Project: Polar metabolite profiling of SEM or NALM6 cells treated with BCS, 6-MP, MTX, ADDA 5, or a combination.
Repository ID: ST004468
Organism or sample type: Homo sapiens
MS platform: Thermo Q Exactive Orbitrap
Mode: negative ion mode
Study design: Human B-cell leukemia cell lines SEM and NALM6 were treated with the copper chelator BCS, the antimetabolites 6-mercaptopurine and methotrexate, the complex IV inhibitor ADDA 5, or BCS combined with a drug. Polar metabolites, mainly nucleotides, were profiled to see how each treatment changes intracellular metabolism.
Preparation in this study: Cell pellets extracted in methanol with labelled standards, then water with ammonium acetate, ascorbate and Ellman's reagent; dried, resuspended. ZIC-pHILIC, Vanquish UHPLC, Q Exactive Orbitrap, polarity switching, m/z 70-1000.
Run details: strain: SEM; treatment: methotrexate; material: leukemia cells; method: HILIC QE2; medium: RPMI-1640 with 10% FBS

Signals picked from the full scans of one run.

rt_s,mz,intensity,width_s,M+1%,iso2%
550,71.014,2.7e6,12,-,-
550,374.042,2.5e6,16,-,-
550,201.041,8.3e5,21,-,-
550,369.057,7.5e5,7,16,-
550,387.038,6.4e5,8,17,93
550,217.036,6.4e5,10,-,-
550,347.043,6.1e5,6,20,-
550,151.052,5.9e5,15,-,-
550,88.988,5.7e5,12,-,-
550,171.031,5.1e5,10,-,-
550,193.025,4.8e5,9,-,-
550,141.021,4.7e5,25,-,-
550,390.049,4.5e5,7,-,-
550,447.059,2.7e5,8,-,-
550,116.984,2.7e5,29,-,-
550,264.072,2.5e5,7,-,-
550,619.098,2.3e5,4,11,-
550,362.042,2.2e5,13,-,-
550,309.916,2.0e5,7,-,-
550,390.998,1.9e5,8,-,-
550,386.042,1.8e5,6,-,-
550,229.987,1.8e5,6,-,-
550,361.023,1.8e5,7,-,-
550,572.002,1.8e5,4,-,-
550,479.085,1.7e5,6,-,-
552,838.140,2.6e6,10,31,-
552,379.052,8.4e5,7,-,-
552,203.021,8.3e5,21,-,-
552,189.005,7.3e5,6,-,-
552,608.942,6.0e5,14,-,-
552,303.466,5.3e5,13,-,-
552,366.068,3.2e5,6,-,-
552,570.998,2.4e5,6,-,-
552,448.078,2.4e5,7,-,-
552,565.035,2.4e5,3,-,-
552,373.058,2.3e5,4,-,-
552,301.043,2.1e5,4,-,-
553,86.000,1.5e6,6,-,-
553,366.970,4.6e5,8,-,-
553,375.014,4.6e5,4,-,-
553,322.022,4.2e5,9,-,-
553,367.069,3.7e5,4,-,-
553,341.073,3.0e5,7,-,-
553,233.031,2.7e5,11,-,-
553,375.056,2.6e5,4,-,-
554,300.040,1.2e6,12,-,-
555,607.939,2.1e6,15,-,-
555,127.053,1.6e6,18,-,-
555,373.028,4.9e5,4,-,-
556,217.047,2.5e6,13,-,-
556,353.062,1.6e6,4,-,-
556,393.079,6.8e5,7,-,-
556,115.038,6.4e5,19,-,-
556,293.051,4.7e5,4,-,-
556,275.013,4.6e5,4,-,-
558,229.977,1.5e6,29,2,-
558,253.003,1.2e6,16,-,-
558,332.076,7.1e5,38,-,-
559,85.029,2.7e6,12,-,-
559,406.009,1.6e6,32,-,-
559,131.036,1.5e6,25,-,-
559,231.063,1.5e6,7,-,-
559,353.993,9.3e5,15,9,-
559,374.054,8.2e5,4,-,-
559,347.043,5.2e5,4,-,-
559,363.038,5.1e5,4,-,-
559,379.089,4.6e5,4,-,-
559,456.086,4.3e5,4,-,-
559,233.031,4.1e5,4,-,-
559,365.036,3.5e5,4,-,-
560,86.001,2.3e6,19,-,-
560,73.029,1.0e6,19,-,-
560,234.992,8.0e5,16,-,-
560,349.042,6.0e5,6,-,-
560,549.058,5.2e5,23,-,-
560,450.090,4.3e5,4,-,-
560,310.079,3.5e5,4,-,-
562,112.990,2.0e6,29,-,-
562,375.003,1.7e6,19,-,-
562,307.067,4.2e5,6,-,-
562,550.060,3.9e5,4,-,-
562,609.936,3.8e5,16,-,-
562,459.087,3.2e5,12,-,-
563,157.015,1.5e6,23,-,-
563,72.993,9.9e5,15,-,-
563,393.014,6.8e5,9,-,-
563,375.015,4.3e5,4,-,-
563,354.064,4.0e5,4,-,-
565,175.050,2.6e6,12,-,-
565,117.009,1.3e6,22,-,-
565,389.013,7.5e5,20,-,-
565,382.063,4.9e5,4,-,-
565,264.072,4.9e5,4,-,-
565,287.042,4.5e5,4,-,-
565,386.113,4.4e5,4,-,-
565,407.012,3.9e5,18,-,-
565,465.089,3.0e5,4,-,-
566,115.001,8.1e5,7,-,-
568,131.047,1.5e6,13,-,-
568,88.012,1.3e6,23,-,-
568,114.973,6.2e5,12,-,-
568,361.048,6.0e5,23,-,-
568,242.067,3.8e5,4,-,-
568,229.036,3.5e5,4,-,-
568,319.031,3.3e5,4,-,-
568,476.050,3.3e5,4,-,-
568,411.078,2.8e5,4,-,-
568,423.079,2.8e5,12,-,-
568,371.020,2.5e5,4,-,-
569,114.029,5.7e5,10,-,-
569,383.977,4.3e5,16,-,-
569,262.057,4.2e5,4,-,-
571,272.089,1.1e6,59,-,-
571,327.047,6.9e5,18,10,-
571,337.089,6.1e5,12,-,-
571,155.000,5.4e5,12,-,-
571,432.061,5.0e5,9,-,-
571,535.075,4.0e5,4,-,-
571,535.027,3.9e5,11,-,-
571,348.057,2.9e5,18,-,-
571,373.029,2.7e5,7,-,-
571,318.047,2.4e5,4,-,-
571,567.029,2.3e5,4,-,-
572,213.982,1.0e6,16,-,-
572,128.008,7.2e5,10,-,-
572,392.052,6.2e5,11,-,-
572,130.016,5.9e5,31,-,-
572,392.065,5.8e5,6,-,-
572,390.999,2.9e5,4,-,-
572,242.177,2.7e5,4,-,-
572,507.081,2.6e5,10,-,-
572,376.088,2.4e5,4,-,-
574,71.014,2.7e6,7,-,-
574,386.066,7.6e5,12,31,-
574,254.992,5.8e5,4,-,-
574,391.089,5.4e5,18,-,-
574,201.022,5.1e5,18,-,-
574,472.056,5.0e5,4,-,-
574,153.021,4.3e5,12,-,-
574,468.099,4.3e5,8,7,-
574,274.057,3.8e5,8,-,-
574,168.014,3.7e5,16,-,-
574,263.041,3.5e5,7,-,-
574,278.052,3.3e5,4,-,-
574,255.062,3.3e5,10,-,-
574,322.050,3.2e5,15,-,-
574,496.095,2.5e5,9,-,-
574,360.094,2.4e5,12,-,-
574,333.068,2.2e5,54,-,-
575,393.048,2.2e6,13,13,-
575,182.010,2.1e6,76,-,-
575,175.040,1.6e6,6,-,-
575,292.067,1.2e6,15,-,-
575,290.990,8.1e5,24,24,-
575,219.052,7.7e5,15,-,-
575,169.016,6.9e5,15,-,-
575,461.074,6.4e5,11,23,-
575,339.057,6.3e5,31,-,-
575,133.016,6.0e5,23,-,-
575,259.046,5.6e5,12,-,-
575,349.042,5.2e5,29,-,-
575,327.034,5.1e5,6,-,-
575,389.034,5.0e5,6,-,-
575,291.072,4.7e5,11,-,-
575,534.958,4.0e5,9,-,-
575,222.044,3.7e5,8,-,-
575,489.070,3.7e5,15,-,-
575,359.061,3.5e5,6,-,-
575,477.069,2.7e5,8,-,-
575,389.084,2.7e5,8,-,-
575,350.073,2.3e5,4,-,-
575,248.050,2.3e5,6,-,-
575,291.036,1.9e5,6,-,-
575,273.092,1.8e5,6,-,-
575,335.964,1.7e5,12,-,-
576,345.058,3.2e5,13,-,-
577,321.047,1.8e6,23,-,-
577,367.069,5.3e5,4,-,-
577,249.062,4.8e5,13,-,-
577,293.051,4.1e5,16,-,-
577,135.058,3.5e5,13,-,-
577,128.000,3.1e5,6,-,-
577,505.064,2.5e5,15,-,-
577,251.041,2.4e5,13,-,-
577,229.047,2.4e5,9,-,-
577,460.078,2.3e5,9,-,-
577,407.084,2.1e5,34,-,-
577,233.030,1.9e5,4,-,-
577,229.958,1.7e5,4,-,-
578,344.060,6.2e5,11,-,-
578,175.000,4.8e5,4,-,-
578,146.019,4.3e5,64,-,-
578,317.032,4.0e5,16,-,-
578,338.073,3.7e5,12,-,-
578,410.103,3.2e5,23,-,-
578,137.037,2.7e5,37,-,-
578,109.042,2.6e5,16,-,-
578,295.067,2.4e5,18,-,-
578,377.073,1.9e5,7,-,-
578,344.049,1.8e5,7,-,-
579,323.062,2.3e6,28,-,-
579,247.046,1.8e6,19,-,-
579,534.123,1.6e6,12,16,-
579,573.031,9.9e5,16,32,-
579,210.034,4.6e5,19,-,-
579,398.002,4.2e5,13,-,-
579,408.060,3.5e5,18,30,-
579,231.051,2.5e5,12,-,-
579,140.037,1.9e5,16,-,-
579,122.026,1.8e5,39,-,-
579,333.047,1.8e5,10,-,-
579,377.084,1.8e5,3,-,-
581,358.091,4.6e5,15,15,-
581,206.031,4.3e5,22,-,-
581,287.041,3.9e5,11,17,-
581,347.043,3.5e5,13,-,-
581,322.078,2.9e5,18,-,-
581,185.010,2.4e5,12,-,-
581,116.984,2.4e5,37,-,-
581,321.083,2.2e5,34,-,-
581,590.029,2.0e5,10,-,-
582,281.249,3.9e5,4,-,-
582,152.061,1.6e6,10,-,-
582,409.099,1.4e6,34,-,-
582,78.959,1.0e6,6,-,-
582,168.029,1.0e6,13,-,-
582,550.118,9.1e5,15,21,4
582,147.045,5.2e5,12,-,-
582,319.079,3.7e5,15,-,-
582,505.144,3.4e5,8,10,-
582,568.130,3.0e5,16,-,-
582,125.026,2.8e5,38,-,-
582,893.226,2.7e5,10,-,-
582,108.043,2.6e5,12,-,-
582,409.008,2.0e5,10,-,-
582,291.008,1.9e5,16,-,-
584,315.081,4.3e5,8,24,-
584,104.036,1.1e6,13,-,-
584,329.112,7.4e5,9,-,-
584,74.025,6.9e5,19,-,-
584,337.042,2.9e5,21,-,-
584,756.101,2.5e5,10,-,-
584,909.221,2.5e5,12,-,-
584,103.060,1.9e5,9,-,-
585,374.086,3.4e5,38,-,-
585,396.999,2.2e6,14,-,-
585,169.993,1.6e6,23,-,-
585,214.049,1.4e6,12,-,-
585,262.018,6.1e5,12,14,-
585,589.026,5.7e5,12,-,-
585,183.063,5.0e5,16,-,-
585,353.009,4.3e5,12,20,-
585,146.056,3.1e5,9,-,-
585,242.080,2.1e5,15,-,-
585,166.056,2.0e5,32,-,-
585,171.140,1.9e5,7,-,-
585,146.058,1.8e5,9,-,-
585,306.008,1.7e5,9,-,-
586,311.015,2.6e5,13,-,-
587,78.959,1.8e6,6,-,-
587,168.044,1.6e6,16,-,-
587,122.987,6.9e5,16,-,-
587,405.068,5.4e5,15,13,-
587,134.049,5.0e5,15,-,-
587,580.066,4.7e5,11,-,-
587,324.066,3.2e5,28,-,-
587,717.192,2.1e5,12,-,-
587,216.052,2.0e5,13,-,-
587,110.992,2.0e5,32,-,-
587,96.009,1.8e5,29,-,-
587,175.002,1.7e5,10,-,-
587,122.992,1.7e5,18,-,-
588,310.022,7.6e5,12,-,-
588,154.016,4.0e5,19,-,-
588,351.094,3.4e5,19,-,-
588,341.955,1.8e5,18,-,-
590,294.083,7.5e5,16,18,-
590,95.962,4.2e5,16,-,-
590,152.013,3.9e5,15,-,-
590,218.036,2.8e5,16,-,-
590,549.134,2.2e5,12,-,-
590,280.036,2.1e5,10,-,-
590,156.031,2.1e5,15,-,-
590,218.068,2.0e5,10,-,-
590,201.052,1.7e5,18,-,-
591,130.052,6.2e5,12,-,-
591,144.032,3.2e5,25,-,-
591,172.027,2.1e5,13,-,-
591,352.089,1.8e5,16,-,-
591,93.035,1.7e5,20,-,-
593,261.073,2.7e6,12,11,-
593,245.063,1.9e5,12,-,-
594,300.049,3.8e5,13,-,-
594,124.000,1.2e6,13,-,-
594,114.021,5.7e5,16,-,-
596,339.960,1.7e6,20,15,1
596,137.042,1.2e6,13,-,-
596,175.018,9.3e5,10,-,-
596,88.040,5.5e5,12,-,-
596,118.052,5.3e5,13,-,-
596,98.025,3.5e5,92,-,-
596,126.021,3.4e5,32,-,-
596,248.969,2.5e5,16,-,-
596,687.128,2.3e5,13,60,81
596,321.066,2.3e5,27,27,-
596,102.020,2.2e5,29,-,-
596,140.967,1.9e5,26,-,-
596,363.057,1.9e5,15,-,-
597,80.965,8.2e5,39,-,-
597,335.062,7.9e5,19,11,-
597,165.021,2.2e5,45,-,-
597,151.995,2.0e5,29,-,-
598,320.063,1.7e6,24,-,-
598,686.125,8.1e5,12,-,-
598,199.983,1.2e6,23,11,-
598,197.058,3.6e5,12,-,-
598,525.037,3.5e5,13,30,-
598,251.024,3.3e5,12,-,-
598,108.005,2.9e5,20,-,-
598,327.047,2.4e5,15,-,-
598,286.050,2.1e5,10,-,-
598,979.134,1.8e5,9,-,-
598,335.043,1.7e5,45,-,-
598,123.058,1.7e5,20,-,-
598,352.998,1.7e5,10,-,-
600,198.991,2.1e6,28,-,-
600,432.081,7.1e5,18,20,-
600,263.041,3.2e5,29,-,-
600,226.084,2.3e5,9,-,-
600,162.042,2.2e5,34,-,-
600,179.047,2.0e5,19,-,-
600,558.066,2.0e5,13,-,-
600,362.054,1.8e5,12,-,-
601,306.066,3.5e5,12,-,-
601,247.094,3.0e5,15,-,-
601,124.042,2.3e5,26,-,-
601,151.052,2.1e5,25,-,-
601,153.993,2.1e5,7,-,-
601,154.052,2.1e5,16,-,-
601,115.078,2.0e5,35,-,-
601,675.072,1.7e5,10,-,-
603,476.070,5.4e5,14,-,-
603,259.057,5.3e5,13,-,-
603,291.084,9.9e5,12,11,-
603,199.026,5.2e5,13,-,-
603,189.053,3.0e5,25,-,-
603,95.980,1.7e5,34,-,-
604,71.014,1.2e6,13,-,-
604,363.034,5.6e5,12,17,-
604,72.993,4.4e5,28,-,-
604,121.031,3.6e5,517,-,-
604,213.003,3.2e5,13,-,-
604,289.020,3.1e5,13,27,25
604,446.034,2.9e5,13,-,-
604,155.036,2.2e5,15,-,-
604,200.998,2.2e5,39,-,-
604,199.992,2.0e5,18,-,-
604,232.047,1.7e5,18,-,-
606,275.041,1.6e6,18,14,-
606,83.014,1.6e6,16,-,-
606,274.057,9.2e5,25,-,-
606,413.067,5.8e5,22,-,-
606,136.042,2.9e5,35,-,-
606,191.011,2.8e5,13,-,-
606,364.070,2.0e5,16,-,-
606,137.026,1.8e5,34,-,-
607,248.078,2.4e5,11,-,-
607,319.031,6.6e5,16,-,-
607,147.024,2.5e5,9,-,-
607,365.084,2.2e5,10,-,-
608,382.080,2.7e5,18,-,-
609,112.014,4.8e5,7,-,-
609,249.062,4.5e5,16,-,-
609,229.036,2.4e5,12,-,-
610,529.085,1.7e5,17,-,-
610,218.031,6.9e5,39,-,-
610,191.010,4.9e5,25,-,-
610,267.072,3.6e5,14,-,-
610,156.014,1.8e5,39,-,-
612,117.021,2.6e6,9,-,-
612,175.018,8.2e5,12,-,-
612,175.088,3.9e5,7,-,-
612,351.058,3.6e5,4,-,-
612,458.040,3.6e5,18,23,-
612,186.954,2.9e5,16,-,-
612,568.130,2.6e5,4,-,-
612,229.977,2.6e5,5,-,-
612,129.059,2.3e5,10,-,-
612,228.052,2.1e5,4,-,-
612,318.095,2.1e5,10,-,-
612,256.237,1.9e5,29,-,-
612,172.026,1.8e5,6,-,-
613,279.939,1.1e6,15,9,-
613,339.057,9.6e5,15,-,-
613,147.025,6.3e5,9,-,-
613,427.026,4.8e5,15,-,-
613,381.543,2.7e5,14,-,-
613,447.992,1.9e5,9,-,-
615,278.947,9.4e5,16,-,-
615,303.036,5.5e5,13,-,-
